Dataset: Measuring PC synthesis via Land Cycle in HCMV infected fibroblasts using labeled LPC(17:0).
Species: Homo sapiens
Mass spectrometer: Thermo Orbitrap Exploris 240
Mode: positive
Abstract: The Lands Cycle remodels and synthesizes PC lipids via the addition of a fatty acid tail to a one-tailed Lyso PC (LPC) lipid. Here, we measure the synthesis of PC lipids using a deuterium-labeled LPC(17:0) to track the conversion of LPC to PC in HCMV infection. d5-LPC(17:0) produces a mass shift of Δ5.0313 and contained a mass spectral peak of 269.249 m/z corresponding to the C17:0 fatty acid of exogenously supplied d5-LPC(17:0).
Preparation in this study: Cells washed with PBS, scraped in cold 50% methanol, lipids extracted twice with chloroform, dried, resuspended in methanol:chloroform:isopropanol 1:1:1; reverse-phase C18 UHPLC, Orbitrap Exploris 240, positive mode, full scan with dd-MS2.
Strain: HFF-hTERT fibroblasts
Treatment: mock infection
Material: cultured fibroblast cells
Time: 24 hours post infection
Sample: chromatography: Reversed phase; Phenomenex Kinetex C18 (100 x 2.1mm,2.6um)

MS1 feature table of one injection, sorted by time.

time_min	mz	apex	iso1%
12.64	379.131	5.6e4	-
12.64	277.180	5.3e4	-
12.64	1088.957	5.2e4	-
12.64	349.295	4.9e4	-
12.65	827.745	9.6e4	65
12.67	959.802	1.6e5	62
12.67	713.620	1.1e5	-
12.67	708.664	1.1e5	-
12.67	1004.862	9.3e4	-
12.67	709.668	8.1e4	-
12.67	1320.133	7.2e4	-
12.67	447.156	5.2e4	-
12.68	1000.925	5.1e5	66
12.68	1038.941	3.8e5	63
12.68	993.957	1.4e5	58
12.68	932.898	1.3e5	-
12.68	792.758	9.9e4	-
12.68	996.894	5.2e4	-
12.68	551.356	4.7e4	-
12.70	879.740	8.5e4	-
12.70	944.767	8.3e4	97
12.70	922.820	6.8e4	-
12.71	925.760	3.6e5	65
12.71	746.680	3.5e5	59
12.71	830.774	2.1e5	52
12.71	751.635	1.8e5	59
12.71	712.696	1.0e5	-
12.71	895.756	7.9e4	-
12.71	1871.501	7.6e4	90
12.72	670.649	5.2e5	52
12.72	1328.221	2.1e5	117
12.72	848.805	1.8e5	52
12.72	691.578	1.7e5	60
12.72	740.727	1.3e5	-
12.72	815.745	1.3e5	-
12.72	741.731	1.0e5	-
12.72	977.774	7.4e4	-
12.72	853.761	7.3e4	-
12.72	462.266	6.0e4	-
12.74	955.941	5.6e5	61
12.74	810.790	2.2e5	46
12.74	894.883	2.2e5	63
12.74	941.925	1.5e5	56
12.74	1524.388	1.4e5	95
12.74	898.820	9.2e4	-
12.74	933.902	6.9e4	-
12.74	769.673	5.8e4	-
12.74	420.219	4.9e4	-
12.74	488.300	4.8e4	-
12.74	412.188	4.8e4	-
12.75	579.534	3.3e5	50
12.75	939.758	1.4e5	77
12.75	956.749	1.1e5	-
12.75	929.729	7.7e4	-
12.75	992.863	7.1e4	85
12.75	565.519	6.6e4	-
12.75	1005.866	6.1e4	-
12.75	665.308	5.0e4	-
12.76	922.879	4.9e5	62
12.76	1721.558	6.9e4	-
12.76	700.252	6.8e4	-
12.76	529.414	6.0e4	-
12.76	420.246	4.6e4	-
12.76	457.136	4.6e4	-
12.78	980.863	3.6e5	-
12.78	1550.404	1.5e5	115
12.78	1380.252	1.4e5	124
12.78	1064.957	1.1e5	-
12.78	467.221	8.5e4	-
12.78	752.727	6.8e4	-
12.78	663.611	6.6e4	-
12.79	1026.941	3.3e5	72
12.79	717.594	2.8e5	43
12.79	766.743	2.6e5	58
12.79	738.712	2.3e5	41
12.79	951.776	6.1e4	-
12.79	778.743	6.1e4	-
12.81	935.802	3.3e5	69
12.81	841.761	2.1e5	60
12.81	947.802	1.3e5	85
12.81	563.539	1.2e5	-
12.81	786.599	5.5e4	-
12.82	836.805	5.0e5	61
12.82	897.863	4.7e5	60
12.82	920.899	3.6e5	72
12.82	981.957	3.1e5	71
12.82	981.866	3.0e5	-
12.82	734.681	1.6e5	49
12.82	910.820	1.3e5	79
12.82	906.883	8.5e4	74
12.82	739.636	8.2e4	-
12.82	751.561	7.1e4	-
12.82	967.941	7.0e4	-
12.83	772.696	2.9e5	48
12.83	913.760	2.7e5	77
12.83	1065.961	1.0e5	36
12.83	994.915	9.6e4	-
12.83	1017.952	6.4e4	-
12.85	856.789	1.6e5	57
12.85	777.651	1.1e5	57
12.85	985.818	6.7e4	88
12.85	668.582	4.6e4	-
12.86	689.620	6.2e4	-
12.87	288.922	5.9e4	-
12.89	862.821	2.3e5	69
12.89	867.776	1.3e5	62
12.89	429.089	5.8e4	-
12.90	722.680	5.3e5	57
12.90	806.774	4.7e5	61
12.90	727.636	4.1e5	56
12.90	792.758	8.1e4	-
12.90	1350.101	7.9e4	-
12.90	1944.521	7.3e4	-
12.90	743.610	6.7e4	-
12.90	981.277	6.5e4	149
12.90	880.743	5.6e4	-
12.92	923.802	3.0e5	66
12.92	1345.147	2.4e5	83
12.92	946.915	2.1e5	68
12.92	1006.879	9.9e4	84
12.92	764.728	7.3e4	-
12.92	1052.957	7.2e4	97
12.92	937.809	7.0e4	-
12.92	1007.972	5.8e4	77
12.92	676.556	4.5e4	-
12.93	968.863	1.8e5	66
12.93	894.883	1.6e5	60
12.93	1429.240	9.1e4	108
12.93	866.852	8.0e4	-
12.94	885.863	4.1e5	55
12.94	829.761	3.8e5	50
12.94	969.957	2.3e5	75
12.94	551.540	1.9e5	37
12.94	912.836	1.6e5	51
12.94	996.930	1.1e5	57
12.94	955.941	7.4e4	-
12.94	998.910	6.6e4	-
12.94	917.792	6.5e4	84
12.94	921.853	5.4e4	-
12.94	979.851	5.0e4	-
12.96	1040.957	3.7e5	70
12.96	901.761	3.1e5	61
12.97	579.534	8.2e4	-
12.97	888.836	5.9e4	-
12.98	1347.160	1.6e5	76
12.98	1090.973	6.6e4	-
12.98	900.836	4.9e4	-
13.00	961.818	1.8e5	64
13.00	774.600	7.3e4	-
13.00	1432.258	5.7e4	-
13.00	995.882	5.4e4	-
13.00	871.753	4.6e4	-
13.01	855.776	3.8e5	56
13.01	911.878	1.6e5	49
13.01	920.899	1.3e5	72
13.01	715.636	1.2e5	-
13.01	710.681	9.1e4	-
13.01	995.972	8.9e4	65
13.01	577.555	8.2e4	-
13.01	794.774	7.7e4	-
13.01	994.878	5.2e4	-
13.02	976.926	4.2e5	73
13.02	982.879	3.8e5	-
13.02	948.894	2.9e5	64
13.02	927.776	1.7e5	50
13.02	892.867	8.8e4	71
13.04	769.625	1.8e5	50
13.04	1066.973	1.1e5	-
13.04	699.255	7.9e4	-
13.05	818.774	1.5e5	62
13.05	790.743	1.1e5	57
13.05	987.834	6.7e4	70
13.07	1017.786	5.4e4	-
13.08	1018.286	1.1e5	71
13.08	1067.976	8.5e4	-
13.08	881.792	4.9e4	-
13.11	1028.957	1.9e5	93
13.11	975.913	1.0e5	-
13.11	876.836	9.9e4	55
13.11	960.929	8.6e4	77
13.11	953.792	5.7e4	-
13.11	736.696	5.1e4	-
13.12	944.863	3.7e5	69
13.12	937.818	2.7e5	62
13.12	949.818	8.6e4	79
13.12	1371.161	4.6e4	-
13.13	908.899	2.4e5	58
13.13	821.795	9.5e4	-
13.13	899.878	9.4e4	51
13.13	968.842	7.9e4	88
13.13	983.973	6.2e4	-
13.15	970.879	2.5e5	68
13.15	565.555	1.9e5	32
13.15	880.868	1.3e5	67
13.15	551.540	1.2e5	-
13.15	1054.973	1.1e5	89
13.15	859.750	9.8e4	-
13.15	975.834	5.9e4	81
13.16	899.803	3.3e5	-
13.16	858.805	1.8e5	79
